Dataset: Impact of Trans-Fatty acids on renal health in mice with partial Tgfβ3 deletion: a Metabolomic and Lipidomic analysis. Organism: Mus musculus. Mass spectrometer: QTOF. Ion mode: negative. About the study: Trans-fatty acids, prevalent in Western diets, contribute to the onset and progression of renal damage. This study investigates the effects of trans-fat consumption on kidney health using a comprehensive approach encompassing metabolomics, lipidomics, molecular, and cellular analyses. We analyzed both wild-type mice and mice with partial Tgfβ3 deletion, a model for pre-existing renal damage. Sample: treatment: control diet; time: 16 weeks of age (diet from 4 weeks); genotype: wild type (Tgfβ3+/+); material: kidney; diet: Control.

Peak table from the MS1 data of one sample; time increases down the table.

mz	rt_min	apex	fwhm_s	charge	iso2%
460.003	33.69	1.3e3	24	-	-
266.969	33.69	1.2e3	61	-	-
601.731	33.69	1.0e3	39	-	-
237.947	33.69	1.0e3	20	-	-
628.745	33.69	9.7e2	21	-	-
117.935	33.71	1.7e3	39	-	-
570.716	33.71	1.4e3	53	-	-
222.968	33.71	1.3e3	30	-	-
264.904	33.71	1.0e3	9	-	-
143.947	33.71	9.3e2	7	-	-
310.966	33.72	3.0e3	216	-	-
588.956	33.72	2.6e3	14	-	-
207.976	33.72	1.6e3	75	-	-
177.975	33.72	1.3e3	46	-	-
500.787	33.72	1.2e3	29	-	-
84.939	33.72	1.2e3	22	-	-
143.940	33.72	1.1e3	10	-	-
447.814	33.72	1.0e3	27	-	-
192.957	33.72	1.0e3	15	-	-
56.964	33.72	9.5e2	24	-	-
638.953	33.74	2.8e3	17	-	-
538.959	33.74	2.4e3	15	-	-
202.929	33.74	2.3e3	27	-	-
350.860	33.74	2.3e3	56	-	-
323.903	33.74	1.6e3	72	-	-
146.884	33.74	1.4e3	47	-	-
379.786	33.74	1.3e3	30	-	-
61.024	33.74	1.1e3	36	-	-
178.956	33.74	9.5e2	34	-	-
118.944	33.76	2.5e3	50	-	-
366.906	33.76	2.4e3	42	-	-
221.025	33.76	2.0e3	70	-	-
438.966	33.76	1.8e3	16	-	-
268.897	33.76	1.7e3	17	-	-
311.963	33.76	1.7e3	127	-	-
738.946	33.77	3.1e3	19	1	-
488.963	33.77	2.2e3	17	-	-
208.915	33.77	1.6e3	61	-	-
388.970	33.77	1.3e3	18	-	-
258.987	33.77	1.1e3	19	-	-
599.732	33.77	1.0e3	23	-	-
788.943	33.79	2.3e3	31	-	-
191.931	33.79	1.7e3	26	-	-
424.785	33.79	1.3e3	48	-	-
200.998	33.81	2.5e3	132	-	-
132.941	33.81	1.5e3	64	-	-
283.923	33.81	1.1e3	97	-	-
172.881	33.82	1.6e3	29	-	-
224.908	33.82	1.6e3	37	-	-
147.011	33.82	1.0e3	23	-	-
148.965	33.82	9.6e2	17	-	-
297.903	33.84	2.0e3	85	-	-
162.933	33.84	1.5e3	47	-	-
207.992	33.84	1.1e3	12	-	-
260.865	33.84	1.1e3	34	-	-
469.782	33.86	2.1e3	52	-	-
541.712	33.86	1.4e3	46	-	-
309.922	33.86	1.2e3	51	-	-
135.920	33.86	9.4e2	75	-	-
660.710	33.87	1.4e3	33	-	-
195.026	33.87	1.3e3	51	-	-
206.919	33.87	1.1e3	80	-	-
196.970	33.87	1.0e3	63	-	-
615.713	33.89	1.7e3	45	-	-
278.853	33.89	1.5e3	96	-	-
74.954	33.89	1.3e3	26	-	-
395.781	33.89	1.3e3	39	-	-
152.994	33.91	1.8e3	7	-	-
228.000	33.91	1.8e3	136	-	-
151.890	33.91	1.5e3	56	-	-
66.995	33.91	1.5e3	74	-	-
420.848	33.91	1.1e3	7	-	-
190.874	33.91	1.0e3	59	-	-
181.978	33.92	2.0e3	80	-	-
155.989	33.92	1.7e3	28	-	-
237.978	33.92	1.3e3	46	-	-
233.949	33.92	1.3e3	93	-	-
184.004	33.96	9.6e2	20	-	-
179.911	33.99	1.3e3	24	-	-
221.968	34.02	2.6e3	13	-	-
222.973	34.02	1.3e3	50	-	-
182.980	34.04	1.0e3	11	-	-
356.988	34.07	1.0e3	38	-	-
237.949	34.07	9.4e2	14	-	-
242.948	34.09	1.1e3	58	-	-
152.994	34.11	1.9e3	20	-	-
257.008	34.11	1.7e3	284	-	-
307.969	34.11	1.3e3	122	-	-
145.946	34.12	2.8e3	11	-	-
207.991	34.16	1.2e3	58	-	-
126.980	34.16	1.1e3	46	-	-
500.912	34.22	9.5e2	120	-	-
97.946	34.22	9.3e2	16	-	-
131.897	34.24	1.4e3	66	-	-
389.051	34.24	9.9e2	134	-	-
255.943	34.26	1.0e3	47	-	-
426.892	34.27	1.5e3	137	-	-
184.003	34.29	1.5e3	56	-	-
221.967	34.31	2.0e3	9	-	-
544.967	34.31	1.4e3	32	-	-
242.983	34.31	1.2e3	28	-	-
207.921	34.32	1.1e3	24	-	-
384.954	34.34	9.9e2	12	-	-
264.899	34.34	9.4e2	4	-	-
241.071	34.37	1.0e3	44	-	-
106.992	34.39	1.1e3	167	-	-
132.906	34.39	9.7e2	55	-	-
594.963	34.42	2.0e3	33	-	-
221.969	34.44	2.2e3	34	-	-
102.934	34.47	1.3e3	16	-	-
237.978	34.49	1.4e3	75	-	-
310.986	34.51	1.6e3	17	-	-
162.932	34.51	1.0e3	48	-	-
145.947	34.52	2.7e3	23	-	-
239.905	34.54	2.0e3	55	-	-
248.583	34.56	1.2e3	33	-	-
357.984	34.56	1.2e3	118	-	-
888.935	34.57	1.1e3	42	-	-
209.006	34.61	1.3e3	37	-	-
336.989	34.61	1.1e3	133	-	-
248.081	34.64	3.0e3	81	-	-
350.859	34.64	1.3e3	13	-	-
384.954	34.64	1.1e3	13	-	-
182.915	34.64	1.0e3	35	-	-
327.972	34.66	1.4e3	116	-	-
386.984	34.67	1.8e3	180	-	-
432.004	34.69	1.1e3	77	-	-
103.950	34.69	9.6e2	251	-	-
248.963	34.72	1.1e3	32	-	-
218.981	34.72	9.8e2	53	-	-
431.006	34.76	1.7e3	126	-	-
644.960	34.77	2.5e3	45	-	-
382.989	34.82	1.0e3	136	-	-
310.986	34.87	1.6e3	41	-	-
371.004	34.87	1.2e3	112	-	-
150.963	34.87	9.6e2	138	-	-
146.921	34.89	9.3e2	6	-	-
282.971	34.91	1.0e3	135	-	-
226.922	34.94	1.1e3	119	-	-
292.985	34.96	1.1e3	14	-	-
266.969	34.96	1.0e3	58	-	-
694.956	35.01	2.7e3	52	-	-
444.018	35.06	1.2e3	118	-	-
182.915	35.09	1.1e3	31	-	-
323.903	35.12	1.1e3	13	-	-
255.946	35.12	1.0e3	11	-	-
384.954	35.12	9.4e2	19	-	-
236.968	35.16	1.1e3	5	-	-
148.964	35.16	1.0e3	52	-	-
630.961	35.19	3.1e3	53	-	-
292.981	35.21	1.1e3	5	-	-
456.009	35.22	1.2e3	110	-	-
218.884	35.26	1.9e3	19	-	-
371.951	35.26	9.4e2	15	-	-
207.976	35.29	1.4e3	24	-	-
207.922	35.29	1.1e3	17	-	-
255.944	35.36	1.2e3	128	-	-
297.905	35.37	1.3e3	28	-	-
432.004	35.37	1.1e3	163	-	-
236.968	35.41	1.1e3	11	-	-
209.006	35.46	1.1e3	57	-	-
377.949	35.49	9.8e2	173	-	-
311.966	35.51	1.4e3	13	-	-
292.982	35.51	1.3e3	24	-	-
102.934	35.59	1.3e3	12	-	-
323.906	35.64	9.7e2	22	-	-
744.953	35.71	2.8e3	82	-	-
221.969	35.71	1.6e3	22	-	-
181.977	35.72	1.7e3	156	-	-
182.916	35.76	1.0e3	27	-	-
207.975	35.77	1.1e3	46	-	-
235.925	35.79	2.4e3	8	-	-
207.921	35.79	1.3e3	66	-	-
221.974	35.84	1.6e3	7	-	-
310.985	35.87	1.4e3	31	-	-
221.971	35.91	1.5e3	13	-	-
218.885	35.92	1.4e3	37	-	-
311.963	35.92	1.4e3	79	-	-
207.991	35.94	9.5e2	52	-	-
152.994	35.96	1.5e3	24	-	-
297.903	35.96	1.2e3	32	-	-
256.934	35.99	1.3e3	97	-	-
353.860	36.02	9.6e2	61	-	-
154.991	36.16	2.7e3	8	-	-
236.968	36.16	1.1e3	11	-	-
327.971	36.16	9.5e2	8	-	-
323.903	36.17	9.8e2	41	-	-
235.926	36.19	2.2e3	25	-	-
794.949	36.27	2.9e3	169	-	-
236.951	36.32	1.8e3	86	-	-
151.890	36.34	1.2e3	84	-	-
102.934	36.36	1.2e3	26	-	-
235.926	36.39	1.9e3	6	-	-
122.950	36.41	9.5e2	35	-	-
456.008	36.42	9.7e2	84	-	-
327.969	36.44	9.5e2	60	-	-
234.912	36.47	1.0e3	11	-	-
221.970	36.52	1.4e3	12	-	-
132.907	36.54	1.1e3	12	-	-
154.991	36.59	2.8e3	12	-	-
310.985	36.59	1.1e3	28	-	-
235.925	36.61	2.5e3	10	-	-
297.902	36.62	1.1e3	44	-	-
152.995	36.64	1.2e3	15	-	-
207.923	36.64	1.0e3	13	-	-
221.972	36.67	1.3e3	8	-	-
292.980	36.74	1.1e3	36	-	-
258.916	36.81	1.0e3	41	-	-
207.921	36.82	1.1e3	84	-	-
258.987	36.87	9.7e2	254	-	-
218.885	36.92	9.8e2	15	-	-
308.859	36.92	9.5e2	29	-	-
188.950	36.92	9.4e2	18	-	-
310.985	36.96	9.5e2	6	-	-
207.975	37.04	9.4e2	20	-	-
152.995	37.11	1.3e3	13	-	-
221.976	37.16	1.2e3	12	-	-
156.997	37.24	9.6e2	15	-	-
221.971	37.26	1.3e3	17	-	-
280.983	37.26	9.4e2	64	-	-
154.991	37.32	2.6e3	15	-	-
236.968	37.34	9.6e2	27	-	-
239.905	37.36	2.3e3	169	-	-
188.933	37.37	9.7e2	45	-	-
327.969	37.37	9.4e2	20	-	-
218.884	37.42	1.1e3	33	-	-
221.972	37.46	1.2e3	22	-	-
330.977	37.47	1.0e3	85	-	-
221.976	37.49	1.1e3	13	-	-
152.994	37.54	1.3e3	13	-	-
140.960	37.57	1.2e3	88	-	-
144.959	37.57	9.9e2	49	-	-
207.976	37.61	1.1e3	30	-	-
235.925	37.62	2.0e3	15	-	-
186.934	37.67	9.8e2	52	-	-
151.889	37.67	9.7e2	14	-	-
152.995	37.79	1.2e3	6	-	-
310.985	37.79	1.0e3	15	-	-
239.905	37.82	2.2e3	101	-	-
327.185	37.82	9.8e2	165	-	-
181.992	37.84	9.6e2	47	-	-
237.978	37.84	9.4e2	26	-	-
236.951	37.86	1.5e3	51	-	-
188.948	37.87	1.0e3	31	-	-
386.982	37.87	9.9e2	9	-	-
221.970	37.89	1.2e3	5	-	-
102.934	38.01	1.3e3	14	-	-
235.925	38.06	1.7e3	5	-	-
152.995	38.06	1.2e3	9	-	-
221.971	38.09	1.3e3	40	-	-
188.934	38.14	1.1e3	21	-	-
227.912	38.19	1.0e3	23	-	-
292.980	38.22	1.0e3	16	-	-
257.005	38.22	9.8e2	13	-	-
256.933	38.27	1.2e3	25	-	-
207.976	38.27	9.3e2	19	-	-
207.920	38.29	1.1e3	14	-	-
218.885	38.34	9.8e2	12	-	-
152.994	38.41	1.3e3	12	-	-
209.006	38.46	1.1e3	13	-	-
221.949	38.49	1.6e3	10	-	-
248.962	38.49	1.0e3	28	-	-
235.925	38.61	2.0e3	36	-	-
310.986	38.66	1.2e3	10	-	-
158.940	38.77	9.4e2	57	-	-
221.976	38.79	1.5e3	10	-	-
258.916	38.82	9.5e2	118	-	-
172.866	38.96	1.1e3	86	-	-
845.949	38.97	9.4e2	13	-	-
221.976	38.99	1.0e3	7	-	-
156.997	39.01	9.7e2	65	-	-
207.976	39.04	1.1e3	40	-	-
235.925	39.09	1.6e3	10	-	-
266.968	39.11	1.0e3	32	-	-
207.920	39.22	1.1e3	78	-	-
207.991	39.24	9.6e2	18	-	-
255.943	39.29	1.0e3	31	-	-
256.934	39.32	1.2e3	59	-	-
248.965	39.36	1.1e3	26	-	-
310.964	39.37	1.8e3	15	-	-
181.992	39.37	1.0e3	76	-	-
310.986	39.37	9.8e2	14	-	-
221.971	39.41	1.2e3	5	-	-
242.976	39.42	9.5e2	190	-	-
186.935	39.46	1.2e3	7	-	-
235.925	39.49	2.0e3	23	-	-
236.950	39.49	1.3e3	16	-	-
256.934	39.49	1.2e3	21	-	-
218.885	39.49	9.8e2	19	-	-
152.994	39.51	1.1e3	17	-	-
221.973	39.62	1.2e3	16	-	-
255.944	39.62	1.0e3	13	-	-
248.962	39.64	9.4e2	20	-	-
93.035	39.82	1.7e3	10	-	-
310.986	39.91	1.0e3	10	-	-
